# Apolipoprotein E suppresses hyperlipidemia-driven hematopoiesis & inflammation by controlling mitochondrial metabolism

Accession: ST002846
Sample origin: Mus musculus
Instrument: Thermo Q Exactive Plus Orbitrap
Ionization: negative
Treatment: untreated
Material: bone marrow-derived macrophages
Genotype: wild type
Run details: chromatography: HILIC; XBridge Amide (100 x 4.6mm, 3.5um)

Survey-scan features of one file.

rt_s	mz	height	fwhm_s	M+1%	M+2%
902	316.0607	1.4e5	10	-	-
902	118.9989	1.2e5	13	-	-
902	189.0407	1.2e5	13	-	-
902	145.0145	1.1e5	17	-	-
902	159.1141	1.0e5	20	-	-
902	233.0306	7.7e4	7	-	-
902	174.0409	7.4e4	10	-	-
902	235.0461	7.1e4	10	-	-
902	60.0199	6.6e4	64	-	-
902	652.1055	5.3e4	10	-	-
902	321.0653	4.3e4	10	-	-
904	655.1117	1.1e5	12	-	-
904	158.9949	5.7e4	123	-	-
904	278.0104	4.9e4	27	-	-
905	141.0120	1.7e5	25	-	-
905	388.5417	1.2e5	8	-	-
905	158.9118	9.5e4	42	-	-
905	125.9004	9.3e4	19	-	-
905	398.1247	4.6e4	32	-	-
907	158.9256	8.8e4	12	-	-
907	141.0265	4.7e4	59	-	-
909	61.0203	4.9e4	20	-	-
910	482.9620	6.0e5	15	-	-
910	402.9958	3.9e5	15	12	-
910	504.9438	1.2e5	14	-	-
910	281.9725	7.1e4	14	-	-
914	240.9773	2.3e5	17	-	-
914	141.3666	1.2e5	19	-	-
914	520.9173	7.4e4	15	-	-
914	155.4047	6.7e4	52	-	-
914	118.7670	5.9e4	10	-	-
914	119.3062	5.8e4	27	-	-
915	483.9654	6.1e4	20	-	-
915	89.1992	5.9e4	53	-	-
917	535.0846	1.7e5	10	43	-
919	122.0249	7.8e4	20	-	-
921	386.0959	4.9e5	12	31	-
921	141.0118	1.6e5	29	-	-
921	278.0106	6.7e4	17	-	-
921	141.0623	6.0e4	62	-	-
